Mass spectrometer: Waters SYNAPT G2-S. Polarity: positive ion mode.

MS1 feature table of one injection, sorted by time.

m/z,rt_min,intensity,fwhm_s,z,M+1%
214.964,2.42,2.2e2,3,-,-
172.957,2.42,2.2e2,6,-,-
198.988,2.43,2.0e2,2,-,-
348.071,2.43,1.0e2,4,-,-
280.100,2.44,3.0e2,4,-,-
142.050,2.46,2.4e2,2,-,-
183.126,2.46,3.2e2,3,-,-
152.070,2.46,1.3e2,5,-,-
338.971,2.46,1.2e2,4,-,-
507.983,2.47,1.9e2,4,-,-
429.031,2.47,1.7e2,4,-,-
137.080,2.48,2.3e2,4,-,-
518.176,2.48,1.0e2,4,-,-
242.957,2.48,9.7e1,4,-,-
359.101,2.49,2.3e2,5,-,-
199.193,2.49,1.3e2,7,-,-
149.037,2.51,3.1e2,5,-,-
381.080,2.51,8.8e1,3,-,-
198.987,2.51,1.0e2,7,-,-
214.965,2.52,3.4e2,4,-,-
768.083,2.52,2.4e2,6,-,-
385.060,2.52,1.6e2,3,-,-
240.996,2.53,3.4e2,12,-,-
102.984,2.53,2.1e2,7,-,-
133.080,2.53,1.0e2,6,-,-
157.057,2.53,2.9e2,6,-,-
183.127,2.54,2.7e2,4,-,-
157.990,2.54,1.1e2,6,-,-
126.037,2.57,2.2e2,6,-,-
122.075,2.57,1.7e2,9,-,-
296.194,2.57,1.2e2,9,-,-
140.016,2.57,3.6e2,6,-,-
195.133,2.57,1.1e2,5,-,-
198.990,2.57,1.8e2,4,-,-
281.105,2.57,1.1e2,2,-,-
135.058,2.58,1.2e2,7,-,-
384.559,2.59,3.9e2,5,-,-
197.139,2.59,1.4e2,8,-,-
99.995,2.60,1.7e2,15,-,-
139.066,2.60,1.2e2,2,-,-
85.011,2.60,1.7e2,8,-,-
105.009,2.60,1.2e2,8,-,-
255.986,2.60,1.1e2,6,-,-
177.142,2.61,2.6e2,2,-,-
759.183,2.61,6.6e1,3,-,-
158.026,2.62,1.6e2,1,-,-
770.083,2.62,5.8e1,2,-,-
183.125,2.62,3.1e2,2,-,-
768.078,2.62,2.7e2,3,-,-
105.049,2.62,1.7e2,4,-,-
403.532,2.62,1.4e2,3,-,-
136.089,2.62,1.0e2,5,-,-
136.945,2.63,3.5e2,2,-,-
101.024,2.64,2.9e2,3,-,-
145.112,2.64,9.7e1,5,-,-
177.970,2.64,9.1e1,4,-,-
143.035,2.64,8.1e1,3,-,-
280.099,2.65,3.4e2,4,-,-
136.947,2.66,2.6e2,4,-,-
84.014,2.66,2.0e2,5,-,-
170.142,2.66,1.9e2,13,-,-
199.192,2.67,2.2e2,5,-,-
119.051,2.67,2.2e2,3,-,-
198.991,2.67,1.1e2,2,-,-
171.163,2.68,2.3e2,5,-,-
161.110,2.68,2.3e2,7,-,-
125.039,2.68,1.9e2,4,-,-
429.030,2.68,1.1e2,5,-,-
158.025,2.68,1.0e2,4,-,-
126.092,2.69,9.1e1,2,-,-
159.073,2.70,1.4e2,4,-,-
200.984,2.70,1.1e2,2,-,-
381.086,2.71,2.0e2,2,-,-
280.101,2.72,3.9e2,9,-,-
384.561,2.72,3.5e2,2,-,-
128.968,2.72,1.7e2,7,-,-
198.988,2.72,1.0e2,4,-,-
150.127,2.73,2.7e2,4,-,-
163.051,2.73,9.5e1,6,-,-
161.112,2.74,1.9e2,8,-,-
429.233,2.78,1.3e2,6,-,-
140.016,2.78,4.6e2,4,-,-
175.066,2.78,2.7e2,5,-,-
177.140,2.78,2.4e2,7,-,-
170.111,2.78,2.0e2,3,-,-
759.190,2.79,1.9e2,5,-,-
219.068,2.81,8.2e1,8,-,-
157.057,2.81,3.8e2,9,-,-
240.994,2.82,3.8e2,4,-,-
125.041,2.82,2.6e2,5,-,-
183.125,2.82,2.5e2,2,-,-
142.049,2.83,2.7e2,2,-,-
210.124,2.83,1.0e2,7,-,-
112.937,2.83,8.5e1,2,-,-
157.989,2.84,1.1e2,3,-,-
145.113,2.84,5.0e1,2,-,-
240.997,2.85,4.3e2,4,-,-
126.037,2.86,2.9e2,3,-,-
103.022,2.86,1.3e2,3,-,-
135.058,2.86,8.3e1,4,-,-
101.024,2.88,2.5e2,2,-,-
172.957,2.88,2.2e2,4,-,-
381.079,2.88,6.9e1,4,-,-
183.122,2.89,2.4e2,7,-,-
175.067,2.89,1.8e2,2,-,-
125.041,2.89,2.7e2,11,-,-
197.139,2.90,1.8e2,3,-,-
152.072,2.90,1.7e2,2,-,-
199.193,2.90,8.1e1,2,-,-
214.963,2.91,2.4e2,5,-,-
102.984,2.91,2.2e2,4,-,-
161.109,2.91,1.9e2,10,-,-
170.141,2.91,1.9e2,6,-,-
84.014,2.91,1.6e2,9,-,-
179.120,2.91,9.4e1,6,-,-
219.186,2.91,9.1e1,2,-,-
403.530,2.91,1.2e2,4,-,-
150.127,2.92,3.3e2,4,-,-
145.111,2.92,1.0e2,3,-,-
242.958,2.93,1.4e2,4,-,-
85.010,2.93,9.8e1,5,-,-
122.075,2.94,2.4e2,2,-,-
159.131,2.94,1.1e2,6,-,-
507.985,2.94,1.8e2,11,-,-
384.560,2.95,3.8e2,7,-,-
170.144,2.95,2.7e2,1,-,-
361.101,2.95,1.7e2,4,-,-
158.027,2.95,1.0e2,9,-,-
157.057,2.96,2.9e2,10,-,-
126.091,2.99,1.2e2,6,-,-
157.988,2.99,9.5e1,4,-,-
240.996,3.00,3.1e2,5,-,-
413.259,3.00,1.3e2,8,-,-
111.107,3.02,3.1e2,3,-,-
170.109,3.02,2.1e2,7,-,-
136.090,3.02,7.7e1,3,-,-
240.994,3.03,3.5e2,2,-,-
125.043,3.03,1.2e2,4,-,-
768.070,3.04,1.8e2,4,-,-
338.969,3.04,1.4e2,2,-,-
397.045,3.04,9.4e1,7,-,-
152.930,3.04,5.6e1,6,-,-
122.074,3.04,1.6e2,3,-,-
117.001,3.04,1.3e2,7,-,-
149.038,3.06,3.3e2,5,-,-
170.143,3.06,2.6e2,1,-,-
186.068,3.06,9.4e1,2,-,-
420.961,3.06,7.6e1,4,-,-
129.118,3.06,1.8e2,5,-,-
198.987,3.06,1.6e2,3,-,-
177.141,3.06,1.5e2,4,-,-
199.191,3.07,1.6e2,9,-,-
128.968,3.08,2.3e2,8,-,-
338.967,3.08,2.2e2,2,-,-
183.126,3.09,2.7e2,4,-,-
126.092,3.10,1.3e2,8,-,-
280.103,3.10,4.6e2,3,-,-
214.967,3.13,2.4e2,2,-,-
180.117,3.13,1.6e2,3,-,-
125.042,3.13,8.1e1,4,-,-
240.997,3.14,3.8e2,10,-,-
195.136,3.14,1.3e2,5,-,-
262.137,3.14,1.8e2,4,-,-
156.977,3.14,1.6e2,4,-,-
170.109,3.14,1.3e2,6,-,-
101.024,3.15,3.9e2,4,-,-
172.956,3.15,2.7e2,6,-,-
177.142,3.15,2.0e2,4,-,-
278.912,3.15,9.7e1,7,-,-
175.067,3.16,1.9e2,4,-,-
122.076,3.19,2.9e2,5,-,-
403.533,3.19,1.2e2,4,-,-
197.141,3.20,2.2e2,9,-,-
143.033,3.20,2.1e2,9,-,-
135.059,3.20,1.3e2,6,-,-
759.185,3.20,1.1e2,6,-,-
159.010,3.20,9.4e1,12,-,-
171.162,3.22,3.4e2,6,-,-
99.995,3.22,1.8e2,9,-,-
142.050,3.22,1.7e2,12,-,-
136.947,3.23,2.3e2,5,-,-
85.011,3.24,2.5e2,6,-,-
361.103,3.24,1.1e2,4,-,-
170.109,3.25,1.2e2,3,-,-
158.027,3.26,1.6e2,6,-,-
240.993,3.28,3.4e2,4,-,-
768.081,3.28,2.9e2,4,-,-
125.040,3.28,2.7e2,8,-,-
159.073,3.29,2.6e2,7,-,-
161.110,3.29,1.9e2,3,-,-
84.014,3.29,1.4e2,7,-,-
381.078,3.29,4.8e2,4,-,-
126.035,3.29,2.0e2,4,-,-
397.046,3.30,3.4e2,3,-,-
128.968,3.30,1.6e2,7,-,-
768.073,3.31,1.9e2,19,-,-
175.065,3.31,1.8e2,3,-,-
338.965,3.31,1.7e2,4,-,-
98.007,3.31,1.0e2,9,-,-
381.082,3.32,4.1e2,8,-,-
384.560,3.32,2.7e2,8,-,-
172.955,3.32,2.7e2,6,-,-
105.008,3.32,1.2e2,5,-,-
296.960,3.32,1.4e2,10,-,-
150.127,3.33,3.5e2,10,-,-
126.037,3.33,2.4e2,15,-,-
111.107,3.33,2.3e2,6,-,-
263.130,3.34,1.5e2,7,-,-
397.040,3.35,1.4e2,7,-,-
129.117,3.35,1.4e2,8,-,-
199.191,3.35,1.3e2,11,-,-
429.234,3.35,5.8e1,4,-,-
429.028,3.40,6.5e1,5,-,-
99.994,3.42,2.1e2,6,-,-
105.048,3.42,1.2e2,7,-,-
128.967,3.42,1.9e2,3,-,-
177.140,3.43,2.3e2,14,-,-
125.043,3.43,1.8e2,4,-,-
170.110,3.43,1.7e2,6,-,-
338.969,3.45,1.9e2,7,-,-
154.946,3.45,1.6e2,3,-,-
507.983,3.45,1.1e2,5,-,-
129.117,3.46,1.3e2,4,-,-
242.961,3.46,1.2e2,7,-,-
380.112,3.46,9.9e1,5,-,-
99.994,3.47,2.3e2,4,-,-
161.111,3.47,2.2e2,9,-,-
187.137,3.47,8.1e1,4,-,-
214.964,3.48,4.5e2,9,-,-
768.073,3.48,2.1e2,5,-,-
450.007,3.48,7.5e1,6,-,-
214.969,3.49,3.1e2,9,-,-
429.030,3.49,7.9e1,4,-,-
157.057,3.51,3.0e2,8,-,-
126.037,3.52,3.8e2,4,-,-
126.092,3.52,1.1e2,4,-,-
759.192,3.54,1.1e2,6,-,-
142.049,3.55,2.4e2,7,-,-
136.090,3.55,2.0e2,3,-,-
195.133,3.55,1.2e2,8,-,-
261.133,3.56,3.5e2,6,-,-
101.024,3.57,3.1e2,8,-,-
143.034,3.57,2.3e2,6,-,-
128.969,3.57,1.9e2,5,-,-
84.014,3.57,1.5e2,6,-,-
186.071,3.57,1.0e2,7,-,-
158.026,3.58,2.2e2,8,-,-
175.067,3.58,1.6e2,3,-,-
89.087,3.58,1.0e2,7,-,-
262.989,3.58,7.6e1,4,-,-
171.162,3.61,2.8e2,5,-,-
129.117,3.61,1.8e2,9,-,-
159.074,3.61,1.5e2,11,-,-
280.099,3.62,3.8e2,6,-,-
183.126,3.62,3.0e2,7,-,-
161.108,3.62,1.6e2,9,-,-
149.038,3.63,3.9e2,3,-,-
182.204,3.63,1.0e2,8,-,-
170.108,3.64,1.8e2,3,-,-
125.043,3.64,1.6e2,4,-,-
136.090,3.65,1.0e2,3,-,-
102.982,3.66,1.0e2,3,-,-
242.993,3.66,9.2e1,9,-,-
338.967,3.67,2.1e2,4,-,-
179.119,3.67,1.5e2,3,-,-
240.993,3.68,2.4e2,7,-,-
195.131,3.68,1.3e2,9,-,-
172.957,3.69,3.2e2,7,-,-
117.001,3.69,1.7e2,3,-,-
507.985,3.69,2.7e2,3,-,-
170.142,3.69,2.2e2,8,-,-
135.059,3.69,9.8e1,4,-,-
177.140,3.70,2.3e2,5,-,-
768.068,3.71,2.9e2,3,-,-
126.037,3.72,3.2e2,6,-,-
152.072,3.72,1.2e2,4,-,-
170.111,3.72,8.7e1,3,-,-
161.109,3.73,3.0e2,3,-,-
159.011,3.73,1.4e2,7,-,-
242.959,3.73,8.5e1,3,-,-
111.107,3.74,3.3e2,9,-,-
157.056,3.74,2.7e2,5,-,-
216.959,3.74,1.5e2,5,-,-
198.988,3.74,1.3e2,18,-,-
517.675,3.74,9.1e1,2,-,-
413.257,3.75,1.4e2,4,-,-
380.113,3.75,6.6e1,4,-,-
105.049,3.76,1.2e2,7,-,-
150.127,3.77,3.0e2,9,-,-
159.070,3.77,2.0e2,6,-,-
158.026,3.78,2.0e2,6,-,-
187.157,3.78,1.4e2,7,-,-
214.963,3.81,2.8e2,5,-,-
183.125,3.82,2.7e2,6,-,-
261.131,3.82,2.2e2,3,-,-
403.537,3.82,1.6e2,6,-,-
790.059,3.82,1.0e2,4,-,-
117.000,3.82,6.7e1,6,-,-
105.007,3.83,1.3e2,7,-,-
182.204,3.83,1.2e2,5,-,-
338.966,3.84,2.2e2,8,-,-
177.143,3.84,2.1e2,2,-,-
142.049,3.84,1.8e2,10,-,-
143.033,3.84,1.3e2,6,-,-
197.140,3.85,2.6e2,7,-,-
161.109,3.86,3.0e2,6,-,-
85.011,3.86,2.5e2,4,-,-
210.122,3.87,1.9e2,5,-,-
195.133,3.87,1.6e2,13,-,-
219.067,3.87,1.6e2,4,-,-
187.140,3.89,1.7e2,4,-,-
198.987,3.89,1.2e2,9,-,-
132.117,3.89,8.4e1,7,-,-
769.079,3.90,1.2e2,4,-,-
410.020,3.90,1.0e2,3,-,-
125.040,3.90,3.2e2,5,-,-
507.989,3.90,2.3e2,11,-,-
770.077,3.90,1.3e2,4,-,-
84.015,3.91,3.2e2,3,-,-
171.162,3.91,3.0e2,11,-,-
261.135,3.91,2.9e2,3,-,-
152.071,3.92,1.1e2,9,-,-
128.968,3.93,1.4e2,7,-,-
102.983,3.94,2.4e2,3,-,-
105.007,3.94,2.1e2,8,-,-
338.971,3.94,1.3e2,6,-,-
365.105,3.96,2.8e2,6,-,-
507.979,3.96,1.6e2,10,-,-
159.011,3.96,1.3e2,3,-,-
769.068,3.96,1.3e2,8,-,-
154.990,3.96,6.3e1,3,-,-
341.096,3.97,1.2e2,6,-,-
112.937,3.97,1.1e2,8,-,-
656.116,3.98,2.3e2,6,-,-
260.965,3.98,9.4e1,4,-,-
240.996,4.01,3.5e2,9,-,-
149.037,4.01,3.2e2,3,-,-
112.066,4.02,9.1e1,5,-,-
686.100,4.02,9.1e1,9,-,-
181.121,4.03,9.8e1,10,-,-
136.946,4.04,2.6e2,19,-,-
429.035,4.04,1.4e2,9,-,-
161.106,4.04,1.2e2,6,-,-
200.984,4.04,9.8e1,6,-,-
704.112,4.05,2.8e2,3,-,-
183.125,4.06,3.1e2,7,-,-
187.156,4.06,1.5e2,5,-,-
101.025,4.08,3.0e2,2,-,-
99.994,4.08,2.9e2,13,-,-
507.988,4.08,2.1e2,12,-,-
84.015,4.08,1.7e2,4,-,-
403.533,4.09,4.4e2,4,-,-
159.072,4.10,3.2e2,4,-,-
170.109,4.10,1.8e2,14,-,-
197.139,4.11,2.3e2,5,-,-
126.037,4.12,2.9e2,8,-,-
154.992,4.14,1.6e2,4,-,-
222.123,4.14,1.5e2,5,-,-
385.562,4.14,1.2e2,4,-,-
384.567,4.15,4.2e2,3,-,-
194.133,4.15,3.3e2,4,-,-
85.011,4.16,2.0e2,6,-,-
149.040,4.16,2.3e2,5,-,-
769.078,4.16,2.0e2,12,-,-
159.010,4.16,1.3e2,8,-,-
161.109,4.17,1.7e2,9,-,-
241.996,4.17,1.3e2,2,-,-
187.155,4.18,2.2e2,7,-,-
429.029,4.19,1.9e2,11,-,-
143.035,4.19,1.2e2,6,-,-
171.159,4.19,1.1e2,7,-,-
198.988,4.22,1.8e2,3,-,-
159.021,4.22,1.4e2,11,-,-
111.107,4.23,4.4e2,4,-,-
101.024,4.23,1.9e2,19,-,-
150.126,4.24,3.2e2,8,-,-
507.985,4.24,3.2e2,6,-,-
113.967,4.24,1.5e2,8,-,-
125.041,4.25,4.6e2,4,-,-
261.133,4.25,3.1e2,4,-,-
197.140,4.25,2.5e2,8,-,-
511.728,4.25,1.5e2,8,-,-
171.163,4.26,2.9e2,9,-,-
338.967,4.26,2.1e2,6,-,-
348.069,4.27,2.9e2,5,-,-
426.568,4.27,2.7e2,5,-,-
177.140,4.27,2.2e2,12,-,-
242.957,4.27,1.3e2,9,-,-
132.117,4.28,2.0e2,6,-,-
135.058,4.28,9.9e1,3,-,-
343.572,4.29,2.6e2,7,-,-
122.075,4.29,2.4e2,5,-,-
687.101,4.29,2.0e2,4,-,-
241.996,4.29,9.5e1,7,-,-
768.079,4.30,4.7e2,6,-,-
365.102,4.30,1.7e2,3,-,-
778.054,4.31,2.9e2,11,-,-
128.969,4.31,2.0e2,7,-,-
102.984,4.32,1.8e2,12,-,-
157.056,4.33,3.2e2,6,-,-
